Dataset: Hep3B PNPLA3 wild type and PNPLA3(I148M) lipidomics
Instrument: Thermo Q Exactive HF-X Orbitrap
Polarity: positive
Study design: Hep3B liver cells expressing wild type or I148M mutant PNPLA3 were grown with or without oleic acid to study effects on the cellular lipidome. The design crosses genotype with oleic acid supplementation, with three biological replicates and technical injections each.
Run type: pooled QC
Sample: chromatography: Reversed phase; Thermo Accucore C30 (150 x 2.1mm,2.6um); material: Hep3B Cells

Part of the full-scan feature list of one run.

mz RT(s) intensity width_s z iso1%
1583.1724 861 1.5e6 9 - -
788.7494 861 1.3e6 9 1 49
872.5671 861 1.0e6 10 - -
813.1151 861 9.0e5 7 - -
820.6226 861 7.7e5 14 - -
1518.1474 862 3.7e6 8 1 132
811.7054 862 1.6e6 10 - -
1544.1600 862 1.5e6 7 1 112
1628.2558 862 1.4e6 9 - -
800.5549 862 1.0e6 20 1 54
302.7901 862 6.4e5 6 - -
834.6537 863 2.8e6 27 1 43
214.4727 863 2.1e6 7 - -
807.8721 863 1.9e6 9 - -
821.4740 863 1.9e6 10 1 43
624.5554 863 1.6e6 7 - -
808.8651 863 1.0e6 12 - -
768.7950 863 8.9e5 9 - -
203.6593 863 7.4e5 17 - -
816.5913 863 6.9e5 8 - -
1560.1940 864 6.6e6 12 1 104
1577.2306 864 4.5e6 21 - -
1582.1732 864 9.8e5 12 - -
810.6665 864 6.1e5 5 - -
1603.2461 864 3.2e6 19 - -
783.1697 864 1.6e6 14 - -
819.5942 864 1.5e6 27 - -
1629.2593 864 1.2e6 8 - -
1552.2156 864 9.3e5 13 - -
830.6479 864 7.8e5 4 - -
788.6823 865 7.8e6 6 - -
782.1777 865 3.2e6 15 - -
795.1333 865 2.9e6 16 - -
788.7260 865 2.2e6 24 - -
752.5721 865 1.8e6 8 - -
740.6391 865 1.5e6 6 - -
796.1488 865 1.4e6 13 - -
1579.2332 865 1.1e6 17 - -
788.2144 865 9.7e5 13 - -
741.6282 865 8.2e5 7 - -
203.6544 865 6.9e5 20 - -
808.6658 866 2.5e6 8 1 63
1508.1623 866 2.1e6 11 1 100
1514.1148 866 1.0e6 6 - -
812.7173 866 8.2e5 9 - -
214.4761 867 1.7e6 6 - -
789.0196 867 1.1e6 18 1 52
1605.2481 867 8.7e5 14 - -
1576.2258 868 4.5e6 20 - -
789.7040 868 2.9e6 26 - -
778.5764 868 2.1e6 7 1 71
1556.1591 868 1.6e6 9 1 63
1568.1675 868 1.4e6 8 1 86
1337.8662 869 5.8e6 7 1 65
844.6080 869 4.6e6 14 1 60
1354.8937 869 2.8e6 6 1 66
1578.2351 869 2.5e6 21 - -
659.5976 869 1.3e6 8 - -
828.5749 869 8.3e5 19 - -
827.6333 869 8.1e5 18 - -
788.1932 869 6.9e5 12 - -
1359.8481 870 2.1e6 7 1 73
681.5813 870 1.1e6 4 - -
1611.2122 870 1.0e6 9 - -
872.5671 870 8.6e5 13 - -
806.5680 870 6.4e5 31 - -
1150.7830 871 6.7e6 7 1 61
833.6512 871 4.7e6 29 - -
788.5302 871 4.3e6 9 1 56
789.0383 871 8.3e5 15 - -
788.4338 872 7.1e5 6 - -
904.6018 872 6.1e5 6 - -
808.0907 872 6.0e5 10 - -
788.7501 872 1.2e6 9 - -
835.6577 872 7.4e5 6 - -
827.5752 873 2.1e6 16 - -
814.7199 873 1.7e6 6 - -
858.6686 873 1.3e6 31 - -
892.6050 873 1.2e6 10 - -
763.6384 873 6.1e5 5 - -
788.6527 874 6.4e6 6 1 66
814.6709 874 3.7e6 6 - -
848.6165 874 3.3e6 7 1 54
795.1281 874 2.5e6 11 - -
789.7282 874 8.6e5 6 - -
1598.2035 874 8.4e5 8 - -
1204.9049 874 7.7e5 8 - -
756.5508 874 6.4e5 17 - -
626.5853 874 6.4e5 5 - -
565.5665 875 4.8e6 21 - -
832.6546 875 2.6e6 21 - -
860.2510 875 6.3e5 12 1 74
811.0993 876 1.3e6 11 - -
878.5860 876 1.3e6 19 1 53
837.2376 876 1.1e6 13 - -
859.2505 876 6.5e5 10 - -
818.5905 877 2.9e6 28 - -
808.6355 877 2.3e6 16 - -
566.5697 878 1.8e6 20 - -
946.5720 878 8.2e5 22 - -
766.5730 878 7.5e5 7 - -
782.6533 879 2.3e6 7 1 46
662.5721 879 1.6e6 11 - -
804.6330 879 1.2e6 8 1 53
1120.7693 879 7.4e5 7 1 65
894.6190 879 5.9e5 11 - -
1584.1919 880 7.3e5 17 1 107
789.0116 880 6.0e5 10 - -
1333.8324 880 1.2e6 6 1 66
655.5650 880 8.3e5 6 1 54
809.5870 880 7.6e5 35 - -
764.6395 880 6.4e5 8 - -
663.5755 881 7.2e5 12 - -
688.5874 882 4.1e6 7 1 50
1311.8514 882 2.6e6 7 1 71
1328.8781 882 1.6e6 7 1 59
862.6293 882 7.6e5 27 - -
807.6348 883 4.5e6 14 - -
693.5431 883 1.9e6 6 1 45
712.5872 883 1.2e6 6 1 50
709.5173 883 9.7e5 7 - -
667.5272 883 8.4e5 11 - -
671.5618 883 7.0e5 5 1 42
736.5757 883 6.6e5 21 - -
988.7304 884 1.5e6 8 1 49
1321.3758 884 7.2e5 7 1 128
717.5451 884 6.9e5 5 - -
840.6469 885 8.3e6 28 1 49
839.6353 885 3.3e6 21 - -
580.5659 885 6.8e5 7 1 43
790.5566 885 6.4e5 34 1 68
1028.9166 887 8.0e5 27 - -
602.5480 887 6.5e5 11 - -
686.5728 888 5.2e6 6 1 49
691.5273 888 3.5e6 6 1 55
707.4997 888 2.2e6 6 1 47
842.6544 888 1.5e6 24 - -
341.3049 888 7.8e5 7 - -
729.6609 891 1.9e6 22 - -
781.5845 891 7.9e5 5 - -
776.6163 892 3.3e6 24 - -
1005.8559 892 1.2e6 26 - -
1027.9130 892 1.0e6 24 - -
614.5871 892 7.1e5 5 1 46
630.6180 893 1.2e6 7 1 41
654.5804 893 7.7e5 7 1 47
1151.8142 894 3.9e6 7 1 71
1156.7698 894 3.1e6 7 1 70
1116.7768 894 7.6e5 7 1 87
688.5874 895 7.9e6 5 1 45
693.5431 895 5.7e6 7 1 49
709.5173 895 2.3e6 7 1 46
671.5612 895 1.5e6 7 1 47
227.0703 895 1.4e6 208 - -
730.6616 895 8.4e5 20 - -
745.6562 896 3.7e6 24 1 49
723.6018 896 3.6e6 24 1 52
777.6201 896 1.7e6 25 - -
707.6053 896 1.6e6 28 1 61
1006.8609 896 9.0e5 22 - -
868.6063 896 8.2e5 12 1 68
831.6944 897 1.1e6 16 1 51
725.6872 897 6.5e5 21 - -
415.3203 898 1.1e6 8 1 27
735.5324 899 4.8e6 6 1 49
761.6508 899 2.9e6 21 1 43
697.5767 899 2.4e6 7 1 46
741.6140 899 1.6e6 6 1 47
796.6650 899 1.0e6 7 1 55
794.5675 899 1.3e6 7 1 40
828.6921 899 9.3e5 7 - -
271.1515 899 7.3e5 22 - -
822.6366 900 2.2e6 15 1 64
821.6515 900 1.7e6 9 - -
1314.0793 900 8.2e5 5 1 75
537.5355 900 8.0e5 282 - -
801.6750 901 5.5e6 17 - -
1337.8678 901 1.2e6 8 1 84
631.5662 901 1.1e6 10 1 40
1484.9207 901 8.7e5 7 1 83
764.6408 901 6.0e5 14 1 72
804.5904 902 7.2e6 7 1 53
1354.8944 902 7.4e5 6 1 75
1160.0024 904 3.7e6 6 1 80
607.4699 904 3.2e6 6 1 34
1150.7841 904 1.4e6 6 1 80
829.6816 904 1.0e6 9 1 42
1181.0629 905 6.3e6 5 1 77
1281.8408 905 3.0e6 6 1 74
1155.0475 905 1.7e6 5 1 89
1228.0072 905 1.3e6 8 1 75
1201.9926 905 9.7e5 6 1 84
848.6148 905 8.9e5 8 1 72
569.5141 905 6.7e5 5 - -
604.6005 906 1.1e6 7 1 55
468.3896 906 7.6e5 296 - -
688.5871 907 3.1e6 7 1 52
1125.7984 907 3.1e6 7 1 64
614.4837 907 1.9e6 411 - -
1130.7540 907 1.8e6 7 1 70
